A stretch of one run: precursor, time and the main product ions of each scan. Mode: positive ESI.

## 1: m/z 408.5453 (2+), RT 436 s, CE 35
254.059 (100), 156.011 (50), 563.031 (25), 108.044 (20), 92.049 (16), 327.990 (14), 247.025 (13), 255.062 (12), 310.986 (9), 93.057 (9)

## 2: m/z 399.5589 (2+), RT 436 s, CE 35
282.539 (100), 254.059 (79), 383.263 (75), 328.027 (63), 282.038 (59), 283.037 (46), 89.059 (42), 178.289 (42), 156.011 (40), 140.016 (35)

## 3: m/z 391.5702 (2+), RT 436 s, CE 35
149.023 (100), 254.059 (33), 156.011 (17), 274.049 (13), 529.079 (11), 167.033 (11), 140.016 (9), 71.085 (9), 108.044 (9), 92.049 (8)

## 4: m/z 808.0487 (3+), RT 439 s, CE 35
1089.020 (100), 1146.039 (98), 966.469 (95), 965.968 (93), 247.104 (81), 133.061 (76), 110.071 (68), 1088.518 (67), 802.376 (66), 1009.986 (66)

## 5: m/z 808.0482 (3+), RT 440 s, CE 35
966.470 (100), 1089.019 (81), 1089.521 (74), 247.103 (68), 110.071 (65), 966.969 (64), 1009.985 (62), 133.060 (60), 802.708 (54), 1146.538 (53)

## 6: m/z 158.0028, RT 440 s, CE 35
78.997 (100), 97.007 (80), 106.992 (49), 60.986 (24), 125.002 (21), 75.935 (13), 46.065 (7), 93.946 (6), 57.070 (5), 43.054 (5)

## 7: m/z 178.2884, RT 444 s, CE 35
55.934 (100), 43.018 (100), 91.054 (68), 63.942 (61), 114.971 (50), 136.075 (49), 92.057 (47), 73.028 (44), 92.012 (30)

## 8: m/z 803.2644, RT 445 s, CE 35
803.267 (100), 800.890 (26), 760.161 (24), 759.911 (20), 185.164 (20), 149.616 (19), 800.411 (19), 753.076 (18), 801.265 (18), 800.989 (18)

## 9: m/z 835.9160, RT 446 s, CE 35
835.920 (100), 802.422 (76), 714.054 (65), 136.075 (62), 682.363 (59), 671.367 (57), 738.904 (56), 802.087 (51), 626.835 (49), 708.380 (45)

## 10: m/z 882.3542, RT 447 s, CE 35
802.423 (100), 882.367 (95), 861.959 (73), 862.042 (70), 802.757 (68), 862.206 (67), 802.088 (66), 862.124 (64), 136.075 (63), 626.835 (53)

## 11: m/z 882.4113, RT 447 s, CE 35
862.040 (100), 802.421 (86), 862.124 (61), 802.088 (54), 862.208 (52), 136.075 (49), 178.291 (48), 802.756 (44), 878.243 (36), 626.835 (36)

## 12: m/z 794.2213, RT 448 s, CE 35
671.364 (100), 792.661 (98), 714.049 (89), 136.075 (84), 682.359 (84), 178.290 (80), 713.715 (77), 671.029 (75), 671.698 (67), 714.384 (66)

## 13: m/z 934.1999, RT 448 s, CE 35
932.136 (100), 136.075 (90), 178.285 (85), 802.087 (74), 931.600 (64), 802.422 (64), 671.369 (61), 802.757 (60), 237.134 (53), 738.907 (51)

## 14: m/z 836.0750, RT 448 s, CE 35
802.416 (100), 714.048 (68), 671.362 (61), 682.358 (59), 802.750 (59), 136.075 (57), 713.713 (51), 738.899 (49), 671.027 (46), 802.081 (45)

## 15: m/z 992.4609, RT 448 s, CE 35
992.463 (100), 940.315 (41), 990.457 (29), 178.284 (28), 136.075 (27), 940.222 (25), 986.634 (23), 178.294 (22), 989.652 (19)

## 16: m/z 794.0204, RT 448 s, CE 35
671.367 (100), 671.033 (86), 671.702 (80), 713.720 (79), 136.075 (76), 714.388 (74), 708.378 (66), 682.363 (65), 714.053 (60), 626.835 (60)

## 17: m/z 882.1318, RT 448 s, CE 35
149.615 (100), 802.420 (90), 149.605 (79), 149.625 (64), 626.834 (61), 802.086 (61), 861.955 (60), 880.400 (54), 876.347 (52), 879.025 (50)

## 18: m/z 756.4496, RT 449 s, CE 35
178.286 (100), 756.440 (63), 671.368 (60), 136.075 (43), 708.045 (39), 752.821 (36), 754.494 (34), 512.768 (33), 754.587 (32), 682.363 (30)

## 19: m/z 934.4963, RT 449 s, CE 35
178.285 (100), 931.444 (48), 929.901 (44), 136.075 (43), 932.057 (39), 802.421 (38), 929.480 (38), 932.723 (37), 932.956 (36), 932.370 (36)

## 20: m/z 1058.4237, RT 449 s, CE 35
178.291 (100), 1056.423 (39), 1052.413 (37), 1034.244 (37), 1033.942 (35), 1052.755 (30), 1055.807 (30), 1055.001 (28), 1055.399 (27), 1034.352 (23)

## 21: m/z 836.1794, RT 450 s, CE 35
178.293 (100), 682.363 (82), 714.053 (77), 136.075 (61), 802.422 (58), 713.719 (58), 738.905 (57), 178.283 (55), 739.406 (53), 802.087 (51)

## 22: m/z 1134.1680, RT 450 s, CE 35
1131.236 (100), 126.025 (64), 126.017 (63), 126.009 (59), 1126.370 (56), 1128.020 (55), 126.033 (52), 126.001 (49), 1128.954 (47), 1130.880 (47)

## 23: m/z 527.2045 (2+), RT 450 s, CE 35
351.172 (100), 439.188 (84), 342.167 (81), 308.136 (52), 439.689 (39), 351.673 (37), 342.668 (30), 127.035 (19), 308.637 (14), 546.231 (9)

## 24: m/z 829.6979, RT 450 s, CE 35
829.697 (100), 827.696 (6), 129.102 (5), 816.942 (5), 817.066 (5), 817.192 (4), 827.447 (4), 827.821 (4), 827.570 (4), 827.321 (4)

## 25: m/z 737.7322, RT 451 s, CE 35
737.735 (100), 726.510 (7), 735.737 (6), 726.288 (6), 735.849 (6), 735.626 (5), 129.102 (5), 726.399 (5), 726.621 (4), 735.516 (4)

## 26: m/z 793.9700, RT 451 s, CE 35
149.612 (100), 149.622 (77), 149.602 (62), 714.054 (51), 149.632 (47), 136.075 (41), 791.274 (39), 788.827 (39), 671.367 (39), 792.369 (39)

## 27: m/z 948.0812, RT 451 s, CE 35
948.080 (100), 129.102 (8), 933.502 (6), 945.650 (6), 933.359 (5), 933.645 (5), 945.795 (5), 933.787 (5), 945.935 (4), 933.931 (4)

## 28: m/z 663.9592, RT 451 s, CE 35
663.956 (100), 662.356 (6), 653.951 (6), 654.151 (5), 653.750 (5), 662.255 (5), 653.851 (5), 662.456 (5), 654.051 (5), 129.101 (4)

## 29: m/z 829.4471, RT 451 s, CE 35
829.447 (100), 817.066 (16), 827.446 (11), 816.940 (8), 817.190 (8), 827.569 (8), 129.102 (7), 816.816 (6), 827.320 (6), 827.695 (5)

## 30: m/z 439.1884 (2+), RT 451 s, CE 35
351.172 (100), 342.166 (52), 351.673 (44), 308.135 (41), 127.035 (29), 342.668 (26), 308.637 (13), 439.189 (11), 273.619 (8), 188.592 (7)

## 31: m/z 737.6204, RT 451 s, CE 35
737.620 (100), 726.504 (7), 726.393 (6), 735.953 (5), 735.620 (4), 735.841 (4), 735.729 (4), 726.282 (4), 129.102 (3), 726.616 (3)

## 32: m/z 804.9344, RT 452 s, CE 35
804.938 (100), 187.108 (14), 129.102 (6), 178.292 (4), 802.810 (4), 802.687 (4), 120.081 (3), 802.937 (3), 215.103 (2), 778.426 (2)

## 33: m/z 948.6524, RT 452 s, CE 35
948.650 (100), 129.102 (27), 178.289 (19), 933.645 (18), 945.792 (18), 933.785 (12), 946.221 (12), 933.502 (11), 933.932 (11), 945.507 (11)

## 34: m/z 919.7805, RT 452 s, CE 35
919.785 (100), 187.108 (15), 129.102 (8), 917.498 (5), 917.210 (5), 917.640 (4), 917.354 (3), 215.103 (3), 178.284 (3), 120.081 (3)

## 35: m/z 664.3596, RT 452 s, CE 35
664.358 (100), 662.158 (17), 654.054 (16), 662.356 (15), 653.654 (14), 654.154 (13), 653.754 (13), 653.853 (11), 662.458 (11), 129.102 (11)

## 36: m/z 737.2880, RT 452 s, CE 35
726.392 (100), 735.619 (79), 726.503 (64), 737.286 (63), 726.615 (53), 129.102 (51), 735.729 (47), 178.291 (44), 726.280 (36), 120.080 (30)

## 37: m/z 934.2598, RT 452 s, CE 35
178.287 (100), 931.952 (61), 932.378 (41), 932.553 (39), 802.421 (38), 927.191 (36), 930.014 (36), 931.386 (35), 136.075 (32), 930.760 (32)

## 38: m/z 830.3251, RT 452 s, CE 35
830.321 (100), 817.065 (41), 129.102 (35), 178.285 (31), 817.191 (29), 827.695 (29), 827.569 (26), 827.818 (22), 827.944 (21), 817.315 (20)

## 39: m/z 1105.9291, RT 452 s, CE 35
1105.924 (100), 1102.921 (6), 1103.090 (6), 178.288 (5), 129.102 (5), 1103.256 (5), 1103.422 (4), 1088.412 (3), 1088.917 (3), 1089.079 (3)

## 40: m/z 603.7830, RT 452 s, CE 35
603.782 (100), 357.181 (17), 602.052 (11), 594.414 (9), 129.102 (6), 594.779 (6), 599.508 (5), 120.080 (5), 602.146 (5), 594.322 (5)

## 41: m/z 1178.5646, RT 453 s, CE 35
274.092 (100), 1178.564 (46), 204.086 (39), 292.103 (37), 1121.921 (33), 1121.794 (32), 186.076 (30), 1122.046 (29), 1097.594 (28), 1122.171 (28)

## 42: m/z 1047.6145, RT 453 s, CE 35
274.092 (100), 204.086 (45), 292.103 (34), 186.076 (28), 126.055 (19), 1047.612 (18), 217.082 (18), 138.055 (15), 161.092 (15), 144.065 (14)

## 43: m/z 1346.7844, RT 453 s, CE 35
1346.784 (100), 274.092 (69), 1305.344 (45), 1305.202 (38), 1097.593 (38), 1305.056 (37), 1281.907 (36), 204.086 (36), 186.076 (29), 1282.337 (27)

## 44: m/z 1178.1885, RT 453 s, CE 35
274.092 (100), 204.086 (41), 1121.796 (37), 1121.670 (34), 292.103 (32), 178.289 (29), 1097.595 (28), 186.076 (27), 1121.923 (25), 1122.046 (25)

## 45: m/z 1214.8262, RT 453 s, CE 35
274.092 (100), 292.103 (33), 1214.825 (31), 1178.688 (26), 204.087 (25), 1178.439 (22), 1178.565 (22), 1178.816 (21), 1097.595 (18), 126.055 (17)

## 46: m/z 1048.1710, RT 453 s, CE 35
274.092 (100), 204.086 (44), 292.102 (39), 186.076 (27), 997.484 (21), 126.055 (21), 217.081 (18), 161.092 (17), 138.055 (17), 997.597 (14)

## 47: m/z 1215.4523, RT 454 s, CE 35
274.092 (100), 292.103 (31), 1178.565 (30), 1178.438 (24), 204.087 (23), 1178.814 (22), 1178.689 (22), 1215.453 (18), 1097.593 (18), 1178.941 (18)

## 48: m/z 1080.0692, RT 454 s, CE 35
274.092 (100), 292.103 (33), 204.086 (23), 1080.069 (14), 126.055 (14), 186.076 (14), 217.082 (12), 275.095 (11), 1047.612 (11), 167.033 (10)

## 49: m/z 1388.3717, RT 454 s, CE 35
1388.368 (100), 274.092 (92), 1346.785 (65), 1346.930 (54), 1346.641 (51), 1347.074 (45), 1346.496 (39), 1347.219 (35), 1097.594 (32), 204.087 (31)

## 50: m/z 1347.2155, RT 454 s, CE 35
274.092 (100), 1347.220 (54), 1305.058 (53), 178.289 (50), 1282.198 (42), 1097.595 (41), 204.086 (40), 1282.052 (37), 1305.634 (36), 1305.202 (36)

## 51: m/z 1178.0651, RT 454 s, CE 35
274.092 (100), 1121.921 (40), 292.103 (38), 1121.795 (37), 204.086 (36), 1097.595 (31), 1142.178 (30), 186.076 (29), 1141.930 (28), 1121.668 (25)

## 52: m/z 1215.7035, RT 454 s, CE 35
274.092 (100), 1178.689 (41), 292.103 (33), 1178.816 (32), 204.086 (27), 178.289 (22), 1178.942 (21), 1179.067 (16), 1097.595 (15), 1178.562 (15)

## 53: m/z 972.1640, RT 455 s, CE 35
274.092 (100), 178.290 (36), 292.103 (34), 204.086 (27), 186.076 (14), 161.092 (12), 126.055 (12), 217.082 (11), 275.095 (10), 256.081 (9)

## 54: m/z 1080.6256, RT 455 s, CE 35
274.092 (100), 292.103 (33), 178.284 (31), 204.086 (22), 178.294 (17), 275.095 (13), 186.076 (13), 126.055 (11), 1029.825 (10), 197.044 (10)

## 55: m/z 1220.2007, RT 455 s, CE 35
274.092 (100), 1220.206 (75), 1183.691 (55), 1183.937 (51), 1184.064 (49), 1183.563 (45), 292.103 (42), 1183.814 (42), 178.286 (38), 1183.313 (31)

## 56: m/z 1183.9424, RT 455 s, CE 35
274.091 (100), 204.086 (67), 149.615 (61), 1147.548 (61), 1183.936 (56), 292.102 (51), 1147.427 (49), 149.605 (45), 1127.295 (43), 1147.676 (42)

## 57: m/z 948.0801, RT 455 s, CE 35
948.079 (100), 129.102 (9), 945.651 (8), 933.500 (6), 933.787 (6), 178.284 (6), 945.792 (5), 178.294 (4), 933.217 (4), 941.507 (4)

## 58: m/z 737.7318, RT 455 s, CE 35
737.730 (100), 726.281 (6), 735.841 (6), 726.502 (6), 735.729 (5), 726.392 (4), 726.727 (4), 129.102 (4), 726.614 (4), 736.064 (3)

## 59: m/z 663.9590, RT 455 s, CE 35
663.958 (100), 178.291 (13), 654.054 (5), 653.654 (4), 129.102 (4), 120.080 (4), 662.260 (4), 653.853 (3), 653.952 (3), 662.057 (3)

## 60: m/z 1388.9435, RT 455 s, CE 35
274.092 (100), 1346.929 (85), 1347.219 (53), 1347.073 (48), 1346.642 (46), 178.292 (39), 1097.595 (36), 1347.364 (33), 1388.949 (33), 204.086 (33)

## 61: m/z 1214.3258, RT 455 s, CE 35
274.091 (100), 1178.310 (47), 1178.439 (44), 292.102 (35), 204.086 (24), 1178.565 (24), 149.609 (22), 1097.592 (22), 149.619 (20), 1158.304 (19)

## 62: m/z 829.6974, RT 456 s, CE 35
829.695 (100), 817.064 (6), 816.939 (6), 827.444 (5), 827.568 (5), 129.102 (5), 817.189 (4), 827.693 (4), 816.812 (4), 827.821 (3)

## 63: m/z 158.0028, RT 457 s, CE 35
78.997 (100), 97.007 (96), 106.992 (46), 125.002 (22), 60.986 (20), 75.935 (20), 74.937 (8), 93.946 (8), 75.026 (7), 41.038 (5)

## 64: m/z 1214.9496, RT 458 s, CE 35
274.092 (100), 1214.952 (79), 292.103 (35), 178.291 (33), 1178.690 (33), 1178.564 (28), 1178.816 (25), 204.086 (24), 1178.311 (24), 1178.440 (21)

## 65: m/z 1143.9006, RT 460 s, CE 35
1143.899 (100), 416.213 (27), 1142.199 (18), 201.123 (14), 173.128 (12), 248.124 (10), 136.075 (9), 120.080 (9), 417.215 (9), 1142.397 (8)

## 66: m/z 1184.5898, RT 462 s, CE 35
416.213 (100), 1184.588 (93), 178.285 (65), 204.086 (51), 1182.211 (49), 274.091 (43), 1147.825 (40), 147.076 (37), 248.123 (33), 186.076 (31)

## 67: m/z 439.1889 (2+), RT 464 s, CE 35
351.172 (100), 342.167 (57), 308.135 (44), 351.673 (41), 127.035 (28), 342.668 (23), 308.637 (15), 439.188 (9), 273.619 (9), 188.592 (8)

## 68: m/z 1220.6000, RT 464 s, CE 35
416.213 (100), 274.091 (97), 1184.213 (72), 1220.598 (62), 248.124 (39), 1184.588 (39), 1184.459 (38), 1218.471 (37), 204.086 (35), 1184.082 (34)

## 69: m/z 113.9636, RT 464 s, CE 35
71.029 (100), 80.034 (17), 42.034 (15), 62.024 (9), 82.013 (9), 40.987 (9), 58.998 (7), 44.049 (5), 41.038 (4), 43.018 (3)

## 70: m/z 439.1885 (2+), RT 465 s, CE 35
351.673 (100), 342.668 (62), 308.637 (39), 127.035 (32), 352.174 (31), 351.171 (22), 343.169 (21), 308.135 (17), 309.138 (10), 342.166 (9)

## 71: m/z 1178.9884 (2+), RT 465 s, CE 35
138.054 (100), 204.086 (53), 129.102 (51), 120.080 (45), 274.091 (45), 1178.988 (41), 416.213 (38), 136.075 (32), 1287.815 (31), 126.054 (30)

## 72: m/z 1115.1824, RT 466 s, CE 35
1115.182 (100), 462.219 (28), 761.404 (26), 874.488 (25), 1096.801 (22), 148.060 (20), 575.304 (19), 1096.928 (18), 230.113 (16), 1096.673 (16)

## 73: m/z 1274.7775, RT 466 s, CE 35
1274.778 (100), 230.114 (13), 129.102 (9), 358.172 (8), 462.220 (7), 761.404 (6), 226.119 (6), 575.304 (5), 1272.061 (5), 141.609 (5)

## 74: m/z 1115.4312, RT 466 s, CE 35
1115.430 (100), 462.218 (34), 761.402 (31), 874.485 (30), 1096.795 (27), 148.060 (26), 1096.922 (26), 1097.051 (24), 129.102 (23), 230.113 (23)

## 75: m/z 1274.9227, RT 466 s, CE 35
1274.925 (100), 230.114 (15), 129.102 (10), 462.220 (9), 358.172 (8), 141.609 (7), 761.405 (7), 1272.207 (7), 141.624 (6), 874.487 (6)

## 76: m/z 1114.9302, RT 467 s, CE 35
1114.928 (100), 178.289 (97), 761.402 (73), 462.219 (66), 874.485 (62), 1096.671 (52), 148.060 (50), 230.113 (48), 1097.049 (47), 1096.795 (47)

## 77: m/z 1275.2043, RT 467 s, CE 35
1275.205 (100), 230.113 (20), 129.102 (16), 1272.483 (14), 358.171 (14), 141.624 (14), 462.218 (13), 575.301 (12), 141.640 (10), 761.404 (10)

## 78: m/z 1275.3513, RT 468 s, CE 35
178.290 (100), 1275.347 (29), 230.113 (17), 129.102 (16), 358.172 (11), 462.217 (9), 1268.635 (8), 141.641 (8), 1272.341 (8), 1272.620 (8)

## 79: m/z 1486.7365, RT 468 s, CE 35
1486.737 (100), 230.113 (13), 358.171 (8), 129.102 (8), 462.218 (8), 226.118 (6), 149.613 (6), 354.177 (5), 575.302 (5), 165.191 (5)

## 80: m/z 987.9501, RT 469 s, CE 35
987.950 (100), 416.213 (78), 178.286 (40), 120.080 (38), 986.171 (36), 986.057 (33), 248.123 (32), 985.718 (31), 986.397 (30), 136.075 (30)

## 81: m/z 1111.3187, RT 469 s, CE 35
1111.314 (100), 416.213 (22), 1109.312 (9), 120.080 (7), 1109.559 (7), 248.124 (7), 1109.069 (6), 1108.938 (6), 147.076 (6), 136.075 (6)

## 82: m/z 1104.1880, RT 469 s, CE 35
1104.189 (100), 416.214 (29), 1101.938 (16), 1102.064 (12), 248.124 (11), 1101.812 (11), 120.080 (10), 1102.442 (9), 147.076 (9), 1102.192 (8)

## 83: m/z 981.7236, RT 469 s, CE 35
981.724 (100), 416.214 (54), 979.610 (30), 979.722 (28), 979.946 (24), 120.080 (24), 979.835 (24), 147.076 (20), 248.124 (19), 980.057 (19)

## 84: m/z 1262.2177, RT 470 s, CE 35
1262.217 (100), 416.214 (24), 248.124 (11), 1259.645 (7), 129.102 (6), 1259.499 (6), 1259.219 (5), 398.203 (5), 147.076 (5), 270.144 (5)

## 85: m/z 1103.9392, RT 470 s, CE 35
1103.937 (100), 416.214 (81), 1102.189 (42), 1102.062 (35), 248.124 (31), 120.080 (26), 1102.312 (23), 147.076 (22), 136.075 (22), 1101.934 (19)

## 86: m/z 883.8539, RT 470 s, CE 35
881.951 (100), 883.853 (83), 416.213 (78), 120.080 (64), 881.751 (54), 882.049 (48), 881.848 (46), 882.155 (43), 136.075 (41), 881.651 (36)

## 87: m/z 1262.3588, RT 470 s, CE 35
1262.359 (100), 416.214 (33), 248.124 (12), 1259.647 (12), 1259.499 (10), 129.102 (8), 398.203 (7), 147.076 (7), 120.080 (7), 1259.355 (7)

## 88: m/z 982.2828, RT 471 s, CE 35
416.214 (100), 979.836 (58), 979.723 (53), 120.081 (51), 136.076 (47), 147.076 (44), 980.062 (38), 702.343 (36), 982.280 (34), 248.124 (33)

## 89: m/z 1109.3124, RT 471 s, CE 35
1109.313 (100), 416.214 (43), 178.289 (18), 1106.935 (15), 1107.188 (15), 120.080 (15), 1107.064 (15), 147.076 (14), 248.124 (14), 136.075 (12)

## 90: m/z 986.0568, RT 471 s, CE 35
986.055 (100), 416.213 (93), 983.941 (60), 984.277 (51), 120.080 (47), 136.075 (46), 984.163 (42), 147.076 (39), 178.293 (34), 248.123 (34)

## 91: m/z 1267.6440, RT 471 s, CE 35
1267.643 (100), 416.214 (17), 248.124 (7), 129.102 (4), 440.213 (4), 140.848 (4), 120.080 (4), 398.203 (3), 140.863 (3), 417.217 (3)

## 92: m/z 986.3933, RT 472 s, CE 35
986.390 (100), 416.213 (82), 178.288 (71), 984.055 (53), 984.165 (49), 120.080 (47), 136.075 (36), 984.523 (32), 147.076 (32), 984.281 (32)

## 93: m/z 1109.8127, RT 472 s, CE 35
416.213 (100), 1109.810 (57), 178.287 (53), 120.080 (39), 1107.309 (36), 248.124 (32), 136.075 (32), 1107.056 (31), 147.076 (29), 1107.184 (28)

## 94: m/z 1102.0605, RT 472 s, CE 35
1102.058 (100), 416.214 (59), 1099.932 (23), 248.124 (23), 120.081 (21), 1100.059 (19), 1099.806 (19), 147.076 (18), 1100.184 (17), 136.075 (17)

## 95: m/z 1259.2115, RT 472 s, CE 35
1259.209 (100), 416.214 (29), 248.124 (12), 440.214 (8), 398.203 (7), 120.081 (7), 129.102 (7), 270.145 (6), 139.943 (6), 147.076 (5)

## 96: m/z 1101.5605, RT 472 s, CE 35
416.214 (100), 1100.060 (41), 147.076 (35), 248.124 (35), 1099.935 (32), 120.080 (32), 1099.810 (30), 1099.560 (25), 136.075 (25), 417.217 (23)

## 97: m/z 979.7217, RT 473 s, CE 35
979.720 (100), 416.214 (67), 977.831 (41), 977.719 (36), 977.943 (33), 120.080 (33), 978.054 (29), 248.124 (26), 136.075 (26), 147.076 (24)

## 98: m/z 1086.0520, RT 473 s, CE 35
1086.057 (100), 288.155 (51), 120.080 (24), 1083.805 (22), 136.075 (18), 1084.297 (17), 1084.054 (14), 169.097 (14), 440.214 (13), 1084.170 (12)

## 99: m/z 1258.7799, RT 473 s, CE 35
416.214 (100), 248.124 (36), 440.214 (28), 129.102 (23), 417.216 (23), 1256.923 (22), 139.958 (19), 120.080 (19), 270.145 (18), 139.942 (18)

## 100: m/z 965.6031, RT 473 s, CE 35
288.155 (100), 965.606 (100), 963.497 (53), 120.080 (50), 963.601 (47), 963.717 (47), 136.075 (42), 178.290 (33), 963.385 (31), 963.827 (27)

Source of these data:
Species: Homo sapiens
Mass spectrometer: Thermo Orbitrap Fusion Lumos Tribrid
Material: bone marrow serum
Method: reversed-phase positive
Clinical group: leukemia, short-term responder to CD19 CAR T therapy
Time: day 28 after CAR T infusion
Treatment: CD19 CAR T cell therapy
Run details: sample source: Bone marrow serum
Title: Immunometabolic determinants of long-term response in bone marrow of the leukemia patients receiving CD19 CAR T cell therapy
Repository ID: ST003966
